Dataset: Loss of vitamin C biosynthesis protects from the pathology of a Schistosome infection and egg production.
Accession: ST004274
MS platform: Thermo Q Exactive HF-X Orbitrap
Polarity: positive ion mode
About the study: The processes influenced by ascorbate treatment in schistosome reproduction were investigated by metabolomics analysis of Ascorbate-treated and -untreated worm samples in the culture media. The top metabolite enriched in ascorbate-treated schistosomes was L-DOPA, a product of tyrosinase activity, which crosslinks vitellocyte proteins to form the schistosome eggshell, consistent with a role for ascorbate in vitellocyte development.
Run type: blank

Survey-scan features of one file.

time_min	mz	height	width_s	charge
12.48	146.081	1.0e5	9	-
12.48	172.116	9.4e4	6	-
12.48	95.085	8.2e4	25	-
12.48	331.044	7.2e4	43	-
12.48	266.160	7.0e4	20	-
12.48	141.065	6.7e4	16	-
12.48	230.247	5.3e4	38	-
12.48	156.990	5.0e4	9	-
12.48	496.303	5.0e4	15	-
12.48	153.064	4.7e4	9	-
12.48	96.922	4.6e4	23	-
12.48	147.076	4.6e4	13	-
12.48	169.096	4.3e4	12	-
12.48	139.111	3.6e4	17	-
12.50	175.075	5.2e5	23	-
12.50	70.065	2.0e5	14	-
12.50	125.107	1.0e5	40	-
12.50	185.092	5.9e4	14	-
12.50	503.376	5.6e4	22	-
12.50	150.026	5.5e4	6	-
12.50	270.147	4.8e4	9	-
12.50	77.889	4.0e4	24	-
12.50	139.123	3.5e4	8	-
12.52	175.113	2.7e5	21	-
12.52	175.126	2.1e5	21	-
12.52	175.109	1.5e5	13	-
12.52	101.071	1.1e5	21	-
12.52	155.081	9.4e4	13	-
12.52	167.048	8.7e4	16	-
12.52	114.102	7.6e4	8	-
12.52	182.190	6.0e4	16	-
12.54	175.122	9.2e5	13	-
12.54	175.129	1.3e5	15	-
12.54	293.988	1.0e5	28	-
12.54	391.910	8.6e4	7	-
12.54	314.146	7.1e4	55	-
12.54	386.152	6.6e4	12	-
12.56	130.097	7.2e5	27	1
12.56	158.092	6.9e5	17	-
12.56	175.114	6.4e5	17	-
12.56	197.100	4.2e5	16	-
12.56	419.314	1.5e5	203	-
12.56	213.074	1.2e5	12	-
12.56	322.077	6.9e4	28	-
12.56	127.050	5.5e4	45	-
12.56	253.095	5.4e4	10	-
12.56	97.065	5.0e4	12	-
12.56	274.993	4.6e4	49	-
12.58	176.116	6.3e5	18	1
12.58	590.424	9.8e4	15	-
12.58	459.350	7.3e4	9	-
12.58	82.065	5.7e4	46	-
12.58	77.821	4.4e4	43	-
12.60	386.205	5.0e5	21	1
12.60	128.070	4.1e5	140	-
12.60	208.169	1.3e5	37	-
12.60	118.089	1.1e5	8	-
12.60	355.085	8.6e4	22	-
12.60	206.066	6.1e4	30	-
12.60	77.878	4.7e4	55	-
12.60	172.133	4.2e4	12	-
12.62	221.084	1.6e5	33	-
12.62	212.101	1.3e5	22	-
12.62	280.983	1.3e5	22	-
12.62	235.056	1.0e5	12	-
12.62	206.077	7.7e4	15	-
12.62	300.470	7.4e4	29	-
12.62	150.112	6.5e4	70	-
12.62	155.154	6.4e4	62	-
12.62	509.021	5.5e4	21	-
12.62	404.175	4.9e4	10	-
12.62	283.174	4.4e4	7	-
12.62	357.925	4.3e4	9	-
12.62	77.832	4.2e4	65	-
12.62	190.071	3.9e4	40	-
12.62	165.090	3.4e4	7	-
12.63	131.081	2.1e5	52	-
12.63	219.082	1.9e5	15	-
12.63	195.087	1.6e5	46	-
12.63	225.436	1.5e5	12	-
12.63	174.510	7.2e4	14	-
12.63	516.300	5.5e4	15	-
12.63	160.096	4.4e4	8	-
12.63	357.066	4.3e4	10	-
12.63	85.084	3.6e4	7	-
12.65	136.061	8.3e5	93	-
12.65	70.065	2.9e5	14	-
12.65	198.123	1.1e5	6	-
12.65	212.038	7.8e4	7	-
12.65	185.092	5.3e4	6	-
12.65	173.092	4.2e4	17	-
12.65	699.253	3.8e4	12	-
12.65	108.044	3.5e4	10	-
12.67	102.091	2.2e5	21	-
12.67	160.901	1.9e5	36	-
12.67	225.042	1.2e5	25	-
12.67	391.051	7.1e4	9	-
12.67	170.096	6.8e4	39	-
12.67	157.108	5.4e4	16	-
12.67	572.825	5.1e4	14	-
12.69	213.094	6.6e4	50	-
12.69	94.045	6.4e4	12	-
12.69	476.305	5.2e4	13	-
12.69	138.055	4.4e4	5	-
12.71	162.034	2.9e5	30	-
12.71	140.001	1.1e5	8	-
12.71	166.051	8.5e4	44	-
12.71	448.116	8.2e4	14	-
12.71	297.081	7.0e4	16	-
12.71	338.883	6.9e4	24	-
12.71	194.081	6.0e4	35	-
12.71	107.060	3.9e4	12	-
12.73	175.115	7.0e5	14	-
12.73	183.061	1.1e5	12	-
12.73	112.075	9.9e4	5	-
12.73	132.065	7.9e4	18	-
12.73	354.284	6.5e4	42	-
12.73	93.045	4.3e4	7	-
12.75	170.092	1.0e5	10	-
12.75	114.066	8.1e4	34	-
12.75	222.054	7.1e4	12	-
12.75	154.044	6.9e4	52	-
12.75	158.153	6.5e4	37	-
12.75	190.107	5.1e4	15	-
12.75	211.107	4.4e4	22	-
12.75	136.075	3.8e4	5	-
12.77	383.216	1.4e5	18	-
12.77	172.152	1.1e5	67	-
12.77	80.948	8.2e4	12	-
12.77	109.101	6.4e4	37	-
12.77	117.066	5.7e4	14	-
12.77	392.873	4.2e4	12	-
12.79	225.437	1.2e5	30	-
12.79	100.112	1.1e5	9	-
12.79	110.060	8.2e4	28	-
12.79	340.949	7.4e4	35	-
12.79	452.320	5.0e4	34	-
12.79	139.123	4.9e4	14	-
12.81	158.092	5.0e5	8	-
12.81	175.162	4.0e5	8	-
12.81	124.087	2.7e5	13	-
12.81	169.133	2.6e5	39	-
12.81	152.047	2.4e5	53	-
12.81	96.063	2.1e5	80	-
12.81	212.089	1.5e5	14	-
12.81	172.116	1.5e5	8	-
12.81	146.980	1.4e5	50	-
12.81	224.127	1.2e5	12	-
12.81	414.320	1.2e5	13	-
12.81	175.138	1.1e5	22	-
12.81	160.075	1.1e5	40	-
12.81	212.152	9.4e4	28	-
12.81	175.106	9.3e4	8	-
12.81	212.164	8.8e4	13	-
12.81	284.221	7.7e4	38	-
12.81	210.133	7.7e4	22	-
12.81	584.354	7.2e4	14	-
12.81	122.084	6.8e4	6	-
12.81	170.117	6.8e4	16	-
12.81	181.097	6.5e4	16	-
12.81	518.316	6.1e4	7	-
12.81	117.074	5.7e4	28	-
12.81	604.350	3.5e4	9	-
12.81	166.097	3.4e4	10	-
12.83	128.081	1.5e5	13	-
12.83	144.065	7.8e4	67	-
12.83	141.065	7.7e4	21	-
12.83	560.325	7.0e4	29	-
12.83	145.133	6.9e4	30	-
12.83	540.328	6.5e4	39	-
12.83	156.113	5.4e4	13	-
12.83	119.126	5.3e4	22	-
12.83	95.077	4.9e4	46	-
12.83	156.990	4.7e4	14	-
12.83	300.201	4.6e4	45	-
12.83	265.007	4.5e4	31	-
12.83	300.470	4.4e4	68	-
12.83	222.984	3.5e4	12	-
12.85	100.075	1.2e5	58	-
12.85	178.122	1.0e5	14	-
12.85	175.128	7.5e4	7	-
12.85	70.066	6.0e4	25	-
12.85	253.095	4.2e4	9	-
12.85	377.933	3.8e4	9	-
12.85	648.377	3.6e4	16	-
12.87	145.008	7.5e4	54	-
12.87	206.066	4.1e4	17	-
12.87	591.427	3.6e4	8	-
12.87	92.070	3.3e4	8	-
12.88	212.038	6.4e4	44	-
12.88	157.097	5.2e4	67	-
12.88	95.043	4.1e4	102	-
12.88	304.898	3.9e4	15	-
12.90	124.087	2.5e5	10	-
12.90	175.076	2.1e5	17	-
12.92	223.063	3.1e5	210	-
12.92	212.101	1.5e5	12	-
12.92	167.081	7.5e4	48	-
12.92	299.060	6.4e4	7	-
12.92	376.899	6.0e4	10	-
